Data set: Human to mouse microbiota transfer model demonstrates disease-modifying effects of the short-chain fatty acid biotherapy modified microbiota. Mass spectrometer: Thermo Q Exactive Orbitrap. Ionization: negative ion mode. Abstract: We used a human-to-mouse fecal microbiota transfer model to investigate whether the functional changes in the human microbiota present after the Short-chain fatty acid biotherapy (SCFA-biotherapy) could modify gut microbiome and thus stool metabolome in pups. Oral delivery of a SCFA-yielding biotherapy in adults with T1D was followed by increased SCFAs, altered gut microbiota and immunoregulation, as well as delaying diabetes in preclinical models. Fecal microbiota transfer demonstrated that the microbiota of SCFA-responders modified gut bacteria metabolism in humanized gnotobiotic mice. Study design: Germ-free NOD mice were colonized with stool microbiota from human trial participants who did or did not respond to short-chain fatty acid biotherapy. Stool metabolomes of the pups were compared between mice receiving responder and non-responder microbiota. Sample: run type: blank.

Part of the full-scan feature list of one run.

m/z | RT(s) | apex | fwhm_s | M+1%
512.780 | 1098 | 3.4e4 | 31 | -
362.855 | 1099 | 6.3e4 | 43 | -
417.812 | 1099 | 3.9e4 | 35 | -
429.823 | 1100 | 4.0e4 | 30 | -
376.840 | 1100 | 4.0e4 | 33 | -
616.740 | 1100 | 3.6e4 | 5 | -
367.839 | 1101 | 5.9e4 | 37 | -
379.849 | 1101 | 4.2e4 | 24 | -
323.859 | 1101 | 3.9e4 | 28 | -
408.829 | 1102 | 3.9e4 | 38 | -
351.865 | 1102 | 3.3e4 | 18 | -
387.836 | 1103 | 5.9e4 | 27 | -
390.844 | 1103 | 3.4e4 | 30 | -
326.868 | 1104 | 5.7e4 | 32 | -
398.830 | 1104 | 5.2e4 | 37 | -
536.784 | 1104 | 4.0e4 | 33 | -
440.818 | 1104 | 3.7e4 | 25 | -
334.855 | 1104 | 5.5e4 | 35 | -
288.157 | 1105 | 5.5e4 | 165 | -
504.795 | 1105 | 3.4e4 | 25 | -
359.853 | 1106 | 6.8e4 | 27 | -
314.858 | 1107 | 4.5e4 | 44 | -
94.974 | 1107 | 4.1e4 | 29 | -
318.879 | 1107 | 4.0e4 | 31 | -
96.953 | 1107 | 3.6e4 | 13 | -
472.804 | 1107 | 3.3e4 | 22 | -
94.987 | 1108 | 3.8e4 | 13 | -
413.807 | 1108 | 3.7e4 | 11 | -
446.793 | 1109 | 7.1e4 | 66 | -
317.866 | 1109 | 5.0e4 | 29 | -
281.871 | 1109 | 3.7e4 | 81 | -
280.873 | 1112 | 8.4e4 | 95 | -
264.899 | 1113 | 1.6e5 | 235 | -
240.880 | 1113 | 9.9e4 | 81 | -
298.873 | 1117 | 6.5e4 | 71 | -
424.801 | 1117 | 5.4e4 | 79 | -
342.840 | 1117 | 3.4e4 | 51 | -
340.827 | 1118 | 5.7e4 | 48 | -
406.831 | 1118 | 3.9e4 | 38 | -
500.771 | 1118 | 3.9e4 | 23 | -
208.884 | 1118 | 3.2e4 | 58 | -
142.917 | 1119 | 9.4e4 | 245 | -
289.856 | 1120 | 3.6e4 | 25 | -
358.829 | 1120 | 3.5e4 | 22 | -
353.834 | 1120 | 3.4e4 | 66 | -
566.730 | 1121 | 3.4e4 | 14 | -
218.889 | 1122 | 4.2e4 | 44 | -
472.774 | 1122 | 3.5e4 | 18 | -
380.822 | 1123 | 1.1e5 | 38 | -
220.902 | 1123 | 7.0e4 | 175 | -
97.960 | 1123 | 6.1e4 | 29 | -
538.720 | 1123 | 4.5e4 | 20 | -
360.820 | 1124 | 1.0e5 | 33 | -
96.953 | 1124 | 7.3e4 | 20 | -
314.878 | 1124 | 3.8e4 | 26 | -
257.865 | 1124 | 3.7e4 | 18 | -
502.754 | 1124 | 3.6e4 | 23 | -
274.856 | 1125 | 5.9e4 | 54 | -
278.871 | 1125 | 4.3e4 | 17 | -
544.739 | 1125 | 3.9e4 | 28 | -
232.884 | 1125 | 3.5e4 | 20 | -
352.823 | 1126 | 4.3e4 | 19 | -
388.806 | 1126 | 3.8e4 | 16 | -
136.953 | 1127 | 1.3e5 | 40 | -
300.866 | 1127 | 9.8e4 | 35 | -
358.843 | 1127 | 8.2e4 | 16 | -
276.847 | 1127 | 7.5e4 | 37 | -
292.857 | 1127 | 5.7e4 | 46 | -
636.693 | 1127 | 5.1e4 | 7 | -
218.906 | 1127 | 4.4e4 | 24 | -
226.886 | 1127 | 4.3e4 | 52 | -
174.909 | 1128 | 1.4e5 | 59 | -
478.791 | 1128 | 5.2e4 | 24 | -
330.843 | 1128 | 4.7e4 | 24 | -
422.806 | 1128 | 3.4e4 | 32 | -
396.788 | 1129 | 9.2e4 | 26 | -
402.805 | 1129 | 8.7e4 | 30 | -
232.874 | 1129 | 7.5e4 | 25 | -
271.872 | 1129 | 5.7e4 | 30 | -
174.937 | 1129 | 5.0e4 | 16 | -
494.763 | 1129 | 4.7e4 | 19 | -
418.780 | 1129 | 4.2e4 | 25 | -
328.828 | 1129 | 3.5e4 | 20 | -
259.878 | 1129 | 3.3e4 | 19 | -
294.849 | 1130 | 1.4e5 | 33 | -
296.847 | 1130 | 3.7e4 | 41 | -
138.971 | 1130 | 3.4e4 | 32 | -
336.860 | 1131 | 1.1e5 | 24 | -
374.805 | 1131 | 8.1e4 | 20 | -
516.737 | 1131 | 5.6e4 | 17 | -
88.988 | 1131 | 5.6e4 | 30 | -
149.009 | 1131 | 4.7e4 | 65 | -
456.811 | 1131 | 4.2e4 | 13 | -
482.759 | 1131 | 3.7e4 | 34 | -
522.750 | 1132 | 3.7e4 | 24 | -
176.933 | 1133 | 1.0e5 | 52 | 19
120.938 | 1133 | 7.8e4 | 38 | -
210.908 | 1133 | 3.3e4 | 71 | -
321.845 | 1134 | 3.9e4 | 10 | -
514.758 | 1135 | 3.8e4 | 23 | -
508.773 | 1135 | 3.6e4 | 82 | -
312.861 | 1135 | 3.3e4 | 10 | -
318.863 | 1135 | 3.2e4 | 44 | -
400.814 | 1136 | 7.6e4 | 31 | -
242.905 | 1136 | 6.9e4 | 80 | -
94.987 | 1137 | 3.2e4 | 20 | -
500.775 | 1138 | 4.3e4 | 12 | -
316.840 | 1138 | 4.3e4 | 30 | -
338.835 | 1139 | 3.4e4 | 47 | -
364.847 | 1141 | 1.1e5 | 181 | -
374.828 | 1141 | 3.4e4 | 15 | -
486.783 | 1143 | 3.6e4 | 16 | -
324.853 | 1145 | 1.5e5 | 207 | -
282.897 | 1145 | 5.7e4 | 80 | -
268.904 | 1147 | 3.4e4 | 11 | -
90.974 | 1149 | 3.5e4 | 6 | -
299.882 | 1151 | 4.4e4 | 130 | -
315.870 | 1151 | 3.4e4 | 19 | -
448.805 | 1154 | 3.6e4 | 26 | -
98.967 | 1155 | 1.6e5 | 7 | -
94.972 | 1156 | 3.9e4 | 70 | -
100.974 | 1156 | 3.5e4 | 36 | -
294.904 | 1157 | 1.1e5 | 106 | -
276.893 | 1157 | 6.0e4 | 69 | -
386.838 | 1157 | 5.6e4 | 47 | -
438.807 | 1157 | 4.0e4 | 63 | -
550.762 | 1157 | 3.7e4 | 13 | -
296.873 | 1157 | 3.7e4 | 23 | -
326.867 | 1158 | 8.1e4 | 95 | -
329.875 | 1158 | 5.5e4 | 81 | -
490.790 | 1158 | 3.8e4 | 19 | -
469.797 | 1159 | 3.3e4 | 15 | -
348.856 | 1163 | 4.1e4 | 24 | -
394.825 | 1163 | 4.0e4 | 34 | -
447.806 | 1163 | 3.4e4 | 34 | -
436.836 | 1164 | 5.4e4 | 87 | -
235.954 | 1164 | 9.9e4 | 165 | -
310.878 | 1164 | 8.9e4 | 91 | -
416.842 | 1164 | 4.7e4 | 52 | -
94.991 | 1164 | 4.2e4 | 42 | -
516.330 | 1164 | 3.6e4 | 71 | -
432.832 | 1164 | 3.3e4 | 9 | -
479.795 | 1165 | 3.9e4 | 5 | -
372.858 | 1165 | 3.7e4 | 105 | -
334.855 | 1167 | 6.0e4 | 33 | -
412.833 | 1167 | 4.6e4 | 65 | -
451.812 | 1167 | 4.5e4 | 20 | -
210.932 | 1167 | 3.2e4 | 101 | -
489.303 | 1168 | 1.2e5 | 91 | -
268.925 | 1168 | 3.2e4 | 109 | -
488.309 | 1169 | 1.1e5 | 68 | -
472.805 | 1169 | 6.2e4 | 56 | -
140.919 | 1171 | 8.5e4 | 287 | -
318.878 | 1171 | 5.0e4 | 106 | -
440.817 | 1171 | 4.4e4 | 81 | -
359.852 | 1172 | 9.0e4 | 109 | -
352.864 | 1172 | 4.6e4 | 48 | -
400.868 | 1173 | 6.6e4 | 80 | -
414.846 | 1173 | 4.3e4 | 109 | -
448.804 | 1173 | 3.6e4 | 8 | -
94.988 | 1174 | 3.8e4 | 81 | -
490.306 | 1174 | 3.7e4 | 71 | -
101.981 | 1174 | 3.4e4 | 100 | -
278.882 | 1175 | 5.3e4 | 281 | -
420.821 | 1175 | 4.2e4 | 58 | -
94.974 | 1175 | 3.3e4 | 48 | -
309.879 | 1176 | 6.7e4 | 58 | -
713.474 | 1176 | 4.6e4 | 44 | -
337.861 | 1177 | 4.2e4 | 59 | -
523.777 | 1177 | 3.6e4 | 7 | -
501.785 | 1177 | 3.5e4 | 27 | -
306.898 | 1178 | 9.8e4 | 280 | -
367.839 | 1178 | 5.6e4 | 55 | -
185.106 | 1178 | 4.7e4 | 50 | -
379.849 | 1179 | 7.0e4 | 90 | -
105.936 | 1180 | 7.0e4 | 189 | -
232.925 | 1180 | 5.5e4 | 76 | -
178.815 | 1180 | 5.2e4 | 10 | -
434.844 | 1181 | 9.5e4 | 139 | -
410.824 | 1181 | 8.2e4 | 152 | -
390.843 | 1181 | 3.9e4 | 33 | -
406.817 | 1181 | 3.4e4 | 32 | -
430.818 | 1182 | 1.2e5 | 128 | -
370.866 | 1182 | 6.6e4 | 121 | -
312.917 | 1184 | 5.2e4 | 82 | -
334.897 | 1185 | 1.1e5 | 108 | -
238.914 | 1186 | 6.6e4 | 94 | -
535.290 | 1186 | 5.4e4 | 85 | -
311.892 | 1186 | 4.7e4 | 81 | -
556.780 | 1186 | 3.4e4 | 12 | -
330.871 | 1188 | 1.2e5 | 167 | -
349.855 | 1188 | 6.5e4 | 94 | -
351.865 | 1188 | 5.3e4 | 37 | -
402.838 | 1189 | 3.7e4 | 42 | -
448.803 | 1189 | 3.5e4 | 6 | -
296.872 | 1192 | 3.7e4 | 14 | -
308.883 | 1193 | 1.3e5 | 177 | -
341.845 | 1193 | 3.3e4 | 19 | -
429.823 | 1195 | 7.0e4 | 123 | -
248.911 | 1195 | 3.7e4 | 23 | -
262.888 | 1195 | 3.5e4 | 17 | -
376.839 | 1196 | 7.0e4 | 116 | -
265.896 | 1196 | 6.3e4 | 162 | -
432.831 | 1197 | 4.4e4 | 47 | -
250.921 | 1197 | 3.8e4 | 55 | -
258.909 | 1198 | 4.3e4 | 92 | -
544.771 | 1198 | 3.5e4 | 52 | -
272.922 | 1199 | 5.3e4 | 197 | -
500.817 | 1200 | 6.3e4 | 102 | -
593.745 | 1201 | 3.8e4 | 40 | -
418.824 | 1201 | 3.7e4 | 12 | -
442.826 | 1201 | 3.5e4 | 48 | -
515.791 | 1202 | 3.9e4 | 84 | -
532.775 | 1202 | 3.6e4 | 37 | -
314.858 | 1204 | 4.8e4 | 142 | -
368.872 | 1205 | 4.5e4 | 124 | -
516.791 | 1205 | 4.4e4 | 96 | -
636.731 | 1205 | 3.8e4 | 17 | -
614.738 | 1205 | 3.5e4 | 18 | -
462.808 | 1206 | 4.5e4 | 148 | -
306.870 | 1207 | 1.0e5 | 141 | -
482.803 | 1207 | 3.9e4 | 58 | -
371.861 | 1207 | 3.5e4 | 60 | -
257.895 | 1208 | 3.5e4 | 8 | -
437.808 | 1209 | 4.5e4 | 131 | -
562.756 | 1209 | 3.2e4 | 27 | -
586.754 | 1210 | 3.6e4 | 19 | -
304.861 | 1211 | 5.2e4 | 239 | -
402.838 | 1211 | 4.0e4 | 61 | -
300.894 | 1212 | 8.2e4 | 96 | -
344.877 | 1212 | 4.3e4 | 88 | -
286.923 | 1212 | 4.1e4 | 85 | -
508.774 | 1212 | 3.3e4 | 18 | -
341.869 | 1213 | 1.1e5 | 105 | -
307.151 | 1213 | 8.0e4 | 67 | -
352.894 | 1213 | 4.6e4 | 113 | -
100.040 | 1213 | 3.2e4 | 186 | -
374.828 | 1214 | 3.4e4 | 56 | -
350.869 | 1215 | 1.1e5 | 173 | -
369.851 | 1216 | 6.1e4 | 109 | -
422.834 | 1216 | 4.8e4 | 68 | -
391.842 | 1216 | 7.9e4 | 41 | -
419.824 | 1216 | 6.0e4 | 44 | -
412.850 | 1216 | 3.3e4 | 16 | -
421.834 | 1217 | 3.6e4 | 78 | -
273.884 | 1218 | 1.0e5 | 179 | -
316.869 | 1218 | 7.2e4 | 137 | -
396.821 | 1218 | 3.2e4 | 31 | -
246.930 | 1219 | 1.3e5 | 306 | -
524.787 | 1220 | 3.2e4 | 18 | -
296.873 | 1221 | 5.1e4 | 23 | -
353.877 | 1221 | 4.3e4 | 51 | -
303.861 | 1222 | 8.2e4 | 137 | -
464.820 | 1222 | 4.0e4 | 42 | -
361.865 | 1223 | 8.3e4 | 91 | -
417.813 | 1223 | 4.1e4 | 74 | -
281.872 | 1223 | 3.6e4 | 67 | -
470.808 | 1223 | 3.5e4 | 26 | -
449.803 | 1223 | 3.3e4 | 28 | -
498.778 | 1225 | 3.7e4 | 34 | -
552.758 | 1226 | 4.0e4 | 92 | -
625.736 | 1226 | 3.7e4 | 15 | -
536.783 | 1227 | 4.6e4 | 135 | -
572.753 | 1229 | 4.2e4 | 194 | -
614.737 | 1229 | 3.6e4 | 9 | -
331.846 | 1230 | 4.7e4 | 187 | -
471.808 | 1230 | 4.2e4 | 103 | -
439.817 | 1230 | 4.2e4 | 23 | -
492.798 | 1230 | 4.1e4 | 33 | -
594.744 | 1230 | 3.5e4 | 71 | -
409.824 | 1231 | 7.3e4 | 65 | -
494.799 | 1232 | 7.7e4 | 173 | -
398.829 | 1232 | 5.6e4 | 88 | -
384.827 | 1233 | 4.3e4 | 40 | -
368.851 | 1234 | 5.2e4 | 85 | -
129.019 | 1234 | 3.9e4 | 196 | -
490.791 | 1234 | 3.7e4 | 94 | -
389.847 | 1234 | 3.4e4 | 13 | -
181.959 | 1234 | 3.4e4 | 371 | -
291.895 | 1236 | 8.8e4 | 105 | -
203.929 | 1236 | 3.9e4 | 14 | -
100.973 | 1236 | 3.6e4 | 93 | -
348.856 | 1237 | 5.8e4 | 146 | -
333.881 | 1237 | 5.4e4 | 77 | -
315.870 | 1237 | 5.1e4 | 68 | -
479.794 | 1237 | 4.5e4 | 175 | -
482.802 | 1237 | 3.5e4 | 34 | -
433.827 | 1238 | 5.0e4 | 43 | -
583.751 | 1238 | 3.6e4 | 11 | -
524.787 | 1241 | 3.9e4 | 15 | -
263.887 | 1242 | 4.6e4 | 151 | -
520.769 | 1242 | 3.4e4 | 23 | -
383.854 | 1243 | 4.5e4 | 139 | -
289.902 | 1243 | 4.1e4 | 78 | -
532.774 | 1243 | 3.6e4 | 40 | -
253.888 | 1244 | 9.1e4 | 154 | -
504.794 | 1244 | 4.5e4 | 83 | -
373.831 | 1244 | 4.9e4 | 107 | -
554.767 | 1244 | 4.0e4 | 55 | -
678.714 | 1245 | 3.8e4 | 7 | -
411.839 | 1246 | 7.2e4 | 49 | -
525.787 | 1246 | 4.1e4 | 39 | -
561.757 | 1246 | 3.5e4 | 19 | -
247.912 | 1247 | 1.3e5 | 214 | -
403.850 | 1247 | 4.1e4 | 127 | -
295.875 | 1248 | 5.0e4 | 86 | -
582.750 | 1248 | 3.7e4 | 17 | -
182.956 | 1248 | 3.6e4 | 408 | -
596.752 | 1248 | 3.3e4 | 32 | -
544.770 | 1249 | 3.5e4 | 13 | -
323.857 | 1250 | 6.9e4 | 159 | -
501.785 | 1250 | 4.2e4 | 170 | -
654.714 | 1250 | 3.7e4 | 24 | -
518.770 | 1250 | 3.6e4 | 8 | -
135.045 | 1250 | 3.5e4 | 257 | -
686.701 | 1250 | 3.4e4 | 6 | -
312.901 | 1253 | 4.9e4 | 136 | -
656.722 | 1253 | 3.7e4 | 22 | -
417.811 | 1253 | 3.2e4 | 13 | -
356.843 | 1254 | 8.4e4 | 152 | -
476.786 | 1254 | 4.0e4 | 42 | -
317.866 | 1254 | 3.3e4 | 19 | -
562.756 | 1255 | 3.9e4 | 24 | -
406.817 | 1256 | 5.0e4 | 52 | -
502.786 | 1256 | 3.5e4 | 63 | -
519.770 | 1257 | 4.2e4 | 26 | -
450.816 | 1258 | 9.7e4 | 214 | -
595.752 | 1258 | 3.6e4 | 7 | -
182.923 | 1258 | 3.2e4 | 237 | -
206.938 | 1260 | 3.4e4 | 133 | -
270.876 | 1262 | 5.9e4 | 117 | -
418.825 | 1262 | 4.4e4 | 69 | -
498.778 | 1262 | 3.3e4 | 15 | -
227.916 | 1263 | 1.4e5 | 225 | -
399.829 | 1263 | 4.5e4 | 90 | -
464.819 | 1264 | 4.0e4 | 16 | -
514.792 | 1265 | 3.8e4 | 130 | -
290.894 | 1265 | 3.7e4 | 138 | -
358.856 | 1266 | 1.2e5 | 176 | -
365.843 | 1266 | 5.2e4 | 80 | -
253.903 | 1267 | 3.6e4 | 22 | -
387.834 | 1267 | 3.4e4 | 42 | -
529.768 | 1267 | 3.4e4 | 20 | -
352.863 | 1267 | 3.3e4 | 10 | -
580.741 | 1267 | 3.3e4 | 30 | -
575.761 | 1268 | 3.4e4 | 20 | -
250.880 | 1269 | 4.9e4 | 79 | -
632.721 | 1269 | 3.8e4 | 25 | -
519.770 | 1270 | 4.1e4 | 80 | -
409.824 | 1271 | 6.2e4 | 37 | -
459.800 | 1272 | 4.9e4 | 127 | -
521.779 | 1272 | 3.5e4 | 66 | -
258.909 | 1272 | 3.5e4 | 29 | -
672.700 | 1273 | 3.5e4 | 12 | -
358.830 | 1273 | 5.2e4 | 33 | -
490.789 | 1273 | 4.6e4 | 25 | -
401.838 | 1273 | 4.5e4 | 156 | -
262.888 | 1273 | 4.5e4 | 110 | -
395.820 | 1274 | 5.0e4 | 14 | -
90.965 | 1274 | 3.6e4 | 81 | -
426.813 | 1276 | 5.0e4 | 38 | -
511.784 | 1276 | 4.5e4 | 98 | -
540.763 | 1276 | 3.3e4 | 28 | -
554.767 | 1277 | 3.3e4 | 7 | -
345.847 | 1278 | 5.7e4 | 62 | -
336.863 | 1278 | 3.5e4 | 6 | -
486.810 | 1278 | 3.4e4 | 16 | -
542.766 | 1278 | 3.4e4 | 5 | -
468.797 | 1279 | 4.0e4 | 56 | -
351.865 | 1279 | 3.5e4 | 14 | -
592.744 | 1279 | 3.4e4 | 26 | -
654.715 | 1280 | 4.4e4 | 13 | -
583.748 | 1280 | 3.4e4 | 11 | -
543.770 | 1280 | 3.3e4 | 48 | -
651.706 | 1281 | 3.7e4 | 6 | -
448.804 | 1283 | 3.9e4 | 55 | -
141.966 | 1284 | 4.5e4 | 396 | -
503.795 | 1284 | 4.5e4 | 21 | -
379.847 | 1284 | 3.5e4 | 8 | -
389.845 | 1285 | 5.0e4 | 47 | -
593.744 | 1285 | 3.2e4 | 12 | -
320.849 | 1286 | 3.6e4 | 98 | -
240.882 | 1286 | 3.2e4 | 35 | -
594.744 | 1287 | 4.9e4 | 62 | -
451.812 | 1287 | 3.9e4 | 101 | -
396.823 | 1287 | 3.8e4 | 38 | -
298.386 | 1287 | 3.5e4 | 33 | -
248.911 | 1287 | 3.3e4 | 20 | -
367.856 | 1287 | 3.3e4 | 8 | -
461.812 | 1289 | 5.9e4 | 57 | -
678.711 | 1290 | 3.3e4 | 18 | -
664.710 | 1290 | 3.3e4 | 23 | -
408.830 | 1291 | 8.4e4 | 117 | -
143.916 | 1291 | 5.5e4 | 36 | -
319.875 | 1291 | 5.5e4 | 126 | -
551.759 | 1291 | 4.3e4 | 57 | -
348.360 | 1291 | 3.6e4 | 91 | -
242.891 | 1291 | 3.2e4 | 28 | -
480.793 | 1292 | 5.9e4 | 30 | -
522.778 | 1292 | 5.1e4 | 98 | -
